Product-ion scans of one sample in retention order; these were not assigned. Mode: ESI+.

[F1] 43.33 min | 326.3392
{71.061, 516};{174.945, 822};{186.037, 546};{193.134, 820};{207.246, 767};{244.004, 489};{245.033, 1531};{247.174, 692};{248.206, 850};{251.056, 8957};{266.078, 4523};{267.138, 2429};{269.228, 887};{280.231, 1065};{284.281, 1612};{285.008, 860};{296.029, 602};{298.217, 635};{308.233, 9999};{309.242, 4334};{310.853, 1029};{318.260, 1064}

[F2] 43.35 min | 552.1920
{221.266, 647};{237.259, 1378};{238.172, 1574};{239.229, 2199};{240.212, 1369};{282.204, 583};{422.263, 822};{445.172, 1000};{451.087, 606};{467.074, 1584};{477.710, 629};{491.442, 1470};{492.511, 2057};{494.419, 2161};{496.225, 840};{507.392, 991};{508.413, 841};{516.590, 1235};{517.489, 750};{533.539, 3511};{534.512, 7693};{535.528, 9999}

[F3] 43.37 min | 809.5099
{146.981, 1055};{150.057, 554};{167.980, 1318};{184.073, 9999};{185.078, 1125};{191.899, 550};{217.159, 557};{226.022, 742};{232.745, 582};{234.734, 537};{235.130, 584};{328.911, 515};{456.444, 520};{459.766, 515};{475.031, 558};{570.422, 561};{668.912, 517};{669.525, 678};{694.074, 694};{718.582, 552};{762.956, 543};{782.856, 529}

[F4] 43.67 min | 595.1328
{281.216, 902};{403.186, 915};{454.520, 968};{491.039, 2620};{505.967, 914};{507.176, 879};{509.938, 884};{519.374, 928};{534.383, 901};{535.487, 2961};{536.404, 916};{537.556, 1442};{539.222, 957};{549.695, 916};{550.834, 1124};{559.522, 1114};{561.023, 1081};{563.072, 1704};{576.634, 4736};{577.575, 9999};{578.462, 3085};{579.217, 1770}

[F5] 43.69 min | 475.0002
{123.133, 910};{239.083, 1036};{267.218, 621};{339.411, 1043};{349.371, 850};{363.279, 1570};{375.203, 530};{382.238, 727};{383.305, 563};{414.492, 722};{415.433, 1764};{417.362, 2913};{418.298, 5665};{419.389, 7609};{429.419, 605};{431.432, 607};{439.534, 865};{456.469, 3777};{457.473, 9999};{458.952, 6153};{460.100, 1714};{466.078, 1417}

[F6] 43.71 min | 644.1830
{169.156, 1289};{222.997, 2103};{371.403, 1261};{373.184, 7099};{382.277, 1291};{459.326, 2145};{525.860, 1535};{532.549, 2911};{542.394, 1643};{543.359, 1290};{562.415, 2103};{568.508, 2400};{584.486, 3420};{586.244, 4730};{595.143, 9084};{599.874, 1412};{609.615, 2161};{613.551, 2438};{625.634, 7006};{626.553, 9999};{627.573, 9985};{635.885, 1298}

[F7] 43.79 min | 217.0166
{129.080, 507};{155.033, 6220};{157.022, 9999};{158.136, 939};{171.966, 443};{173.055, 5722};{175.052, 883};{176.049, 1115};{198.990, 8857}

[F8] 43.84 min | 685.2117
{184.081, 941};{325.117, 756};{342.118, 959};{356.119, 859};{429.066, 2923};{430.083, 5745};{485.757, 989};{561.500, 945};{583.799, 689};{622.379, 707};{623.470, 1332};{625.457, 5094};{626.563, 2789};{627.658, 973};{629.521, 953};{631.211, 1155};{639.816, 904};{641.591, 728};{647.095, 882};{666.544, 1841};{667.506, 9999};{668.547, 3284}

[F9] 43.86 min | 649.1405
{184.048, 1334};{193.065, 426};{217.027, 876};{455.356, 9999};{471.340, 483};{559.267, 910};{561.533, 498};{563.954, 625};{575.657, 489};{589.614, 1342};{590.531, 590};{591.665, 742};{593.346, 1100};{605.492, 440};{607.512, 443};{614.703, 579};{617.227, 2353};{618.240, 901};{630.916, 3195};{631.672, 1970};{632.537, 1833}

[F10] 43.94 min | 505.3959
{109.093, 603};{289.218, 458};{312.260, 461};{363.304, 418};{365.287, 446};{401.066, 823};{407.379, 1371};{417.328, 1594};{421.301, 743};{431.440, 1241};{443.353, 554};{445.407, 2043};{447.490, 1560};{459.427, 1276};{461.841, 769};{469.412, 1456};{470.449, 734};{487.445, 9999};{488.411, 3539};{489.180, 712};{496.869, 2442};{497.560, 1857}

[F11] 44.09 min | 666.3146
{309.350, 2408};{445.073, 1679};{462.349, 882};{463.104, 1550};{482.329, 1127};{486.323, 1283};{503.981, 1804};{505.056, 5952};{542.602, 2293};{546.132, 874};{547.203, 3253};{551.550, 1610};{588.401, 1246};{607.571, 1720};{608.643, 1000};{609.764, 1146};{610.489, 1354};{622.206, 846};{630.912, 1424};{647.520, 2532};{648.651, 9999};{649.432, 9687}

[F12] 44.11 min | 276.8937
{121.094, 704};{123.083, 626};{129.031, 441};{148.990, 1116};{151.116, 1257};{165.025, 439};{189.086, 825};{203.079, 3298};{207.078, 858};{217.274, 1509};{219.166, 1324};{221.211, 3825};{231.195, 1046};{241.245, 1160};{258.221, 3723};{259.248, 9999}

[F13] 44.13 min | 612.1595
{281.078, 1797};{297.033, 1722};{299.089, 850};{327.368, 479};{355.179, 1237};{356.131, 514};{357.138, 983};{371.181, 412};{475.085, 850};{527.090, 416};{563.103, 3947};{579.198, 1186};{593.743, 2212};{595.043, 9999};{595.703, 482}

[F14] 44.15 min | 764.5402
{183.941, 9999};{623.490, 1008};{713.076, 449};{729.114, 1076};{746.521, 719}

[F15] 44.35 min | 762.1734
{184.032, 2381};{185.060, 475};{711.191, 3486};{725.606, 506};{727.135, 9999};{744.693, 442}

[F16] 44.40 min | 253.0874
{59.066, 3847};{83.081, 437};{121.113, 503};{135.044, 518};{137.082, 434};{138.037, 919};{151.065, 864};{169.035, 884};{174.992, 668};{177.098, 781};{192.993, 4499};{194.972, 7524};{196.147, 1725};{197.182, 1176};{207.201, 734};{210.999, 5707};{235.153, 9999};{236.240, 1500}

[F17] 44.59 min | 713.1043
{184.089, 1623};{221.097, 1393};{223.188, 580};{299.180, 499};{417.154, 889};{475.329, 1276};{489.230, 1262};{490.186, 832};{491.157, 2099};{503.369, 581};{530.544, 799};{549.108, 500};{551.041, 2561};{597.368, 624};{625.159, 8549};{653.534, 1875};{654.522, 9999};{655.550, 887};{681.396, 688};{694.714, 1686};{695.773, 2734};{696.622, 2059}

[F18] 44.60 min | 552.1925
{91.082, 1390};{95.085, 2059};{109.100, 1469};{138.844, 1286};{195.920, 1539};{223.064, 4207};{281.050, 4484};{299.061, 1629};{355.069, 9999};{390.233, 1446};{397.152, 1345};{432.956, 1340};{487.969, 1310}

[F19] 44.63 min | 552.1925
{221.091, 551};{355.077, 470};{371.124, 9999};{445.172, 4274};{534.565, 653};{535.543, 762}

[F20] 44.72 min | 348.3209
{110.090, 421};{230.140, 784};{233.918, 533};{348.322, 9999}

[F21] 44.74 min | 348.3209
{83.098, 527};{123.164, 989};{156.166, 514};{194.182, 1364};{203.140, 683};{219.151, 687};{222.098, 772};{223.121, 561};{230.282, 1138};{251.252, 1069};{256.223, 1403};{279.095, 772};{284.019, 580};{291.211, 910};{292.262, 814};{303.361, 693};{305.004, 979};{306.303, 2760};{321.163, 695};{330.230, 9999};{331.313, 5285};{338.852, 2300}

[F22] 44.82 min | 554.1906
{371.093, 3676};{372.082, 3462};{373.077, 9999};{445.117, 825};{446.169, 907};{447.115, 5932};{535.572, 889};{536.496, 1644};{537.492, 1159}

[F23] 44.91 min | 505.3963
{167.137, 679};{239.105, 588};{282.972, 567};{337.039, 629};{343.287, 658};{349.362, 736};{357.260, 601};{407.342, 648};{411.231, 702};{417.210, 803};{445.487, 1858};{446.471, 652};{447.405, 1738};{449.367, 2507};{459.423, 787};{461.481, 540};{463.478, 735};{469.399, 1571};{476.573, 807};{487.431, 9999};{488.308, 2180};{497.158, 2196}

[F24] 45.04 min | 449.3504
{83.083, 903};{85.016, 5102};{86.047, 2292};{99.012, 3169};{100.033, 1633};{141.069, 9999};{142.040, 8334};{143.059, 1791};{148.976, 770};{151.059, 638};{166.940, 594};{288.306, 641};{289.246, 2448};{290.162, 5541};{291.150, 5434};{307.184, 2595};{308.176, 8373};{309.175, 9447};{413.463, 640};{431.349, 5961};{432.272, 557};{433.140, 895}

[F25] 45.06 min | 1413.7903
{696.281, 2065};{697.270, 1937};{901.721, 2473};{1266.767, 9999};{1267.768, 6540};{1268.755, 2456}

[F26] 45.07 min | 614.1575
{147.065, 5795};{149.044, 9999};{150.043, 1174};{151.041, 2043};{221.084, 1165};{223.063, 2815};{224.064, 823};{225.057, 945};{281.050, 3454};{282.051, 1410};{283.047, 2964};{299.060, 1849};{301.058, 1144};{355.069, 2512};{356.068, 1061};{357.066, 3476};{400.983, 1427};{401.985, 1155};{402.980, 4067};{420.992, 838};{460.969, 1092};{476.999, 2052}

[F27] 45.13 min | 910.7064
{284.060, 1866};{433.276, 2276};{648.658, 1998};{650.613, 9999};{651.739, 2032};{696.769, 1666};{712.034, 1739};{726.055, 1669};{749.537, 1515};{776.130, 2320};{809.730, 2309};{812.745, 1610};{820.719, 3303};{826.000, 2065};{851.681, 1654};{852.820, 2439};{853.918, 1557};{867.754, 1924};{879.780, 2457};{881.424, 1767};{892.781, 7328};{893.640, 4084}

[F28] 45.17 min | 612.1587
{147.065, 6450};{149.044, 9999};{167.055, 842};{221.084, 1712};{223.063, 852};{239.094, 484};{281.050, 2296};{299.060, 1093};{341.016, 1802};{355.068, 1518};{359.027, 814};{400.983, 5473};{418.994, 1029};{458.970, 1069};{475.001, 3984}

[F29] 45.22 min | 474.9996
{123.054, 708};{163.090, 766};{293.279, 733};{333.395, 677};{352.351, 693};{363.310, 1882};{376.306, 1134};{383.316, 777};{401.283, 1248};{414.347, 815};{415.274, 1144};{417.312, 2561};{418.253, 7685};{419.340, 7800};{439.506, 959};{446.370, 818};{456.356, 3713};{457.366, 9999};{458.451, 2325};{459.083, 8074};{459.995, 1937};{466.309, 1029}

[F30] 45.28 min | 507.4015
{225.087, 723};{253.150, 514};{447.472, 1802};{448.468, 898};{449.388, 645};{450.082, 716};{489.410, 9999};{490.425, 1433};{491.510, 485}

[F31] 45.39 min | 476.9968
{417.390, 507};{419.268, 472};{421.262, 428};{441.464, 482};{458.370, 2029};{459.383, 9999};{460.280, 2480};{460.999, 962};{462.019, 506}

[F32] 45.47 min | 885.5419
{119.085, 680};{146.980, 689};{157.100, 1030};{184.073, 3055};{199.150, 786};{269.226, 1330};{272.978, 736};{283.020, 1429};{283.723, 712};{284.953, 702};{287.233, 1174};{313.247, 2359};{313.274, 2161};{339.288, 2444};{343.262, 1275};{369.277, 4863};{615.911, 710};{621.292, 843};{625.516, 9999};{700.810, 801};{731.549, 967};{811.913, 736}

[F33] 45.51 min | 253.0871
{123.104, 788};{138.137, 1767};{149.043, 466};{151.075, 525};{168.977, 1377};{175.116, 506};{179.212, 476};{192.981, 4328};{193.864, 524};{195.057, 9999};{197.122, 1228};{211.060, 9521};{217.179, 1290};{235.164, 9120};{236.207, 1979}

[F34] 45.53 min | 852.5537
{184.078, 4850};{406.492, 4508};{634.005, 851};{638.617, 581};{653.714, 3382};{667.700, 1027};{700.786, 838};{737.642, 542};{754.713, 777};{764.391, 635};{765.654, 9999};{766.623, 3003};{767.596, 1451};{768.543, 787};{785.660, 938};{792.401, 1888};{793.961, 3454};{816.747, 1209};{817.895, 676};{818.786, 1670};{834.772, 8296};{835.861, 1260}

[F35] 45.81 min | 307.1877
{85.028, 2087};{99.046, 1097};{140.984, 2276};{148.921, 9999};{166.936, 3708};{289.133, 2298}

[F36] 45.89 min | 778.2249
{184.002, 1401};{281.024, 1345};{281.981, 675};{283.015, 939};{355.073, 1278};{356.091, 619};{357.089, 1256};{371.114, 1931};{372.105, 948};{373.074, 2068};{429.116, 1398};{430.127, 909};{431.114, 2203};{445.116, 1185};{446.158, 992};{447.117, 1719};{503.127, 1803};{504.162, 1710};{505.144, 4553};{521.167, 1165};{742.308, 3022};{743.200, 9999}

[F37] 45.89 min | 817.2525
{128.041, 805};{183.861, 740};{184.072, 9999};{195.004, 1715};{230.069, 740};{380.368, 798};{395.843, 758};{419.691, 832};{449.032, 768};{449.089, 819};{461.201, 4075};{463.217, 3017}

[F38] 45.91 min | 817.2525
{184.114, 7665};{461.305, 8406};{463.280, 6699};{469.342, 4981};{562.638, 1078};{593.786, 1432};{632.691, 1079};{645.548, 6182};{676.400, 2616};{701.696, 1101};{729.192, 978};{735.997, 1145};{756.046, 1141};{756.818, 1192};{757.761, 4272};{758.659, 2095};{759.633, 1461};{760.521, 1654};{773.768, 968};{798.894, 4617};{799.789, 9999};{800.826, 7314}

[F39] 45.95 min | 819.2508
{184.056, 1592};{185.959, 837};{433.344, 2126};{461.248, 1066};{464.283, 1619};{471.527, 1532};{481.372, 3953};{507.413, 8693};{633.668, 1033};{634.852, 1649};{635.841, 937};{647.742, 850};{670.188, 869};{680.237, 863};{700.595, 1734};{721.701, 1387};{759.611, 4266};{760.664, 867};{783.778, 823};{801.001, 3507};{801.778, 9999};{802.812, 1217}

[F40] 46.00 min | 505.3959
{155.001, 1388};{191.099, 612};{221.072, 1965};{222.093, 904};{223.134, 1110};{255.262, 655};{281.025, 8764};{282.017, 5629};{283.091, 9511};{299.172, 1633};{300.196, 632};{301.074, 1211};{343.117, 3681};{344.177, 663};{373.283, 834};{417.158, 5859};{428.329, 747};{445.456, 1260};{447.289, 1614};{487.511, 9999};{488.482, 2312};{496.823, 4206}

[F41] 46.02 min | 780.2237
{149.045, 528};{184.073, 3547};{223.063, 709};{227.200, 8847};{255.231, 9999};{266.998, 449};{281.050, 588};{282.051, 498};{283.048, 826};{287.005, 428};{342.016, 550};{343.013, 1016};{355.068, 1053};{356.070, 1152};{357.066, 2317};{358.067, 951};{359.063, 746};{361.024, 481}

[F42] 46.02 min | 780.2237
{227.168, 2057};{255.216, 2585};{283.077, 979};{357.091, 1135};{371.108, 897};{372.151, 867};{373.165, 1853};{375.148, 814};{430.171, 815};{431.126, 1852};{432.167, 1026};{433.147, 859};{447.182, 1427};{448.178, 801};{449.134, 795};{505.215, 2666};{506.195, 1714};{507.170, 2469};{521.183, 737};{523.266, 749};{744.415, 2571};{745.229, 9999}

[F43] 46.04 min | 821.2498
{184.078, 699};{304.028, 1240};{339.388, 755};{385.192, 815};{459.393, 9779};{483.325, 9999};{485.422, 1296};{534.357, 611};{564.199, 605};{610.806, 724};{627.091, 5947};{693.894, 720};{701.640, 2785};{723.622, 3620};{739.505, 595};{761.614, 1529};{762.666, 1108};{763.559, 995};{802.900, 1109};{803.651, 2176};{805.046, 2052};{806.242, 858}

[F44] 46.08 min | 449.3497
{85.048, 3383};{86.107, 1822};{99.018, 3071};{100.063, 1510};{141.047, 9999};{142.055, 7602};{143.151, 1461};{149.012, 586};{149.934, 506};{289.164, 4177};{290.144, 8534};{291.137, 9286};{307.201, 873};{308.202, 3054};{309.171, 4631};{391.339, 565};{431.418, 2057};{432.978, 1224}

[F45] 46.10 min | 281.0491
{147.007, 423};{185.183, 419};{207.187, 418};{221.114, 4365};{235.255, 619};{245.199, 1806};{246.277, 1891};{263.160, 9999};{264.222, 4787};{265.122, 784};{267.010, 752}

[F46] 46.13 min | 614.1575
{149.045, 773};{207.031, 920};{223.063, 7436};{224.064, 2135};{225.058, 3703};{227.038, 631};{267.001, 709};{281.050, 7006};{282.050, 2384};{283.047, 5122};{285.010, 485};{297.080, 580};{299.060, 3169};{300.062, 1065};{301.058, 2203};{355.069, 5829};{356.070, 3361};{357.066, 9999}

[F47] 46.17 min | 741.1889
{184.051, 2378};{221.172, 1031};{281.109, 687};{355.167, 506};{377.339, 1722};{378.348, 814};{490.544, 489};{491.498, 923};{503.095, 2298};{505.465, 724};{519.475, 566};{563.154, 983};{600.750, 599};{617.599, 900};{637.324, 528};{680.552, 929};{681.697, 7275};{682.576, 9999};{722.640, 1549};{723.717, 4404};{724.559, 3220};{725.340, 1006}

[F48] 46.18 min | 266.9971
{169.085, 123};{223.978, 620};{224.978, 2005};{250.969, 157};{267.000, 9999}

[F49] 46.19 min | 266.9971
{97.044, 792};{121.038, 633};{123.075, 1550};{155.016, 930};{167.072, 745};{169.063, 2754};{179.002, 767};{191.143, 640};{193.031, 601};{203.205, 1461};{207.151, 1766};{209.242, 1171};{211.035, 818};{221.191, 936};{224.190, 491};{225.142, 735};{231.199, 1191};{239.165, 494};{248.261, 3332};{249.126, 9999};{249.819, 712};{250.931, 743}

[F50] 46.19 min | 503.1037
{147.065, 4409};{149.044, 7587};{167.055, 534};{221.083, 2529};{239.094, 531};{281.050, 9999};{299.060, 4411};{326.964, 3408};{341.016, 2439};{344.975, 2573};{359.027, 1125};{415.035, 4379}

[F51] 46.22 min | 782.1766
{709.778, 5028};{723.577, 9999};{724.624, 5359}

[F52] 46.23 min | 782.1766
{227.178, 3209};{255.247, 3429};{256.256, 2053};{709.497, 3018};{723.675, 9999};{724.654, 2803};{747.098, 5563}

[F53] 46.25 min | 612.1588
{207.032, 1013};{223.063, 7084};{225.042, 1323};{266.998, 762};{281.050, 7704};{285.009, 636};{297.081, 813};{299.060, 3989};{355.068, 9999}

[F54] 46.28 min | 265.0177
{95.092, 486};{97.109, 516};{109.119, 537};{121.143, 478};{123.057, 450};{135.139, 899};{137.158, 737};{149.070, 916};{151.193, 793};{165.155, 660};{169.176, 412};{177.079, 696};{191.186, 731};{205.217, 423};{206.143, 2261};{207.040, 664};{209.195, 556};{223.128, 430};{246.211, 1299};{247.227, 9999}

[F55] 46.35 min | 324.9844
{121.149, 433};{123.095, 535};{135.120, 656};{137.071, 409};{139.057, 577};{141.122, 429};{151.096, 466};{207.141, 410};{221.123, 1266};{233.187, 739};{251.166, 1598};{261.244, 510};{265.224, 2012};{266.254, 476};{267.254, 834};{279.327, 625};{283.070, 1277};{289.251, 1852};{297.212, 543};{306.259, 3142};{307.254, 9999};{308.227, 1006}

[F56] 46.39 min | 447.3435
{85.071, 2502};{99.057, 1954};{141.074, 8105};{148.957, 553};{289.100, 9999};{307.166, 2898}

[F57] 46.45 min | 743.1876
{184.055, 7865};{364.256, 6491};{365.443, 1932};{379.398, 8660};{380.338, 5634};{428.820, 2243};{504.973, 2020};{565.014, 1403};{569.497, 1008};{602.703, 2206};{645.707, 3899};{653.356, 1333};{681.518, 1338};{682.727, 2324};{683.653, 9999};{684.541, 4992};{699.699, 2030};{707.575, 1606};{724.595, 5645};{725.719, 7125};{726.498, 1921};{727.288, 2576}

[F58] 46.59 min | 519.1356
{281.023, 6425};{298.954, 1435};{500.481, 763};{501.514, 2768};{503.096, 9999}

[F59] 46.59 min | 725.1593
{146.981, 1677};{184.073, 602};{540.472, 1811};{541.476, 9999};{542.481, 2071};{665.469, 4138};{666.471, 954}

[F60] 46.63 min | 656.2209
{116.915, 494};{149.045, 1062};{194.978, 512};{211.799, 545};{221.083, 913};{223.063, 1756};{248.157, 572};{266.996, 1415};{281.049, 2837};{285.007, 972};{299.061, 1546};{326.888, 620};{341.016, 2070};{352.163, 554};{355.069, 9999};{400.984, 755}

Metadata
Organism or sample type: Homo sapiens
Acquired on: LTQ Orbitrap Velos
Preparation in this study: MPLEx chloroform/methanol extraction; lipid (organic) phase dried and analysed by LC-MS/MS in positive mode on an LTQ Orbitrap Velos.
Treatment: MERS-CoV expressing RFP infection
Method: lipidomics, positive mode
Time: 0 hours
Material: Calu-3 2B4 cells
Data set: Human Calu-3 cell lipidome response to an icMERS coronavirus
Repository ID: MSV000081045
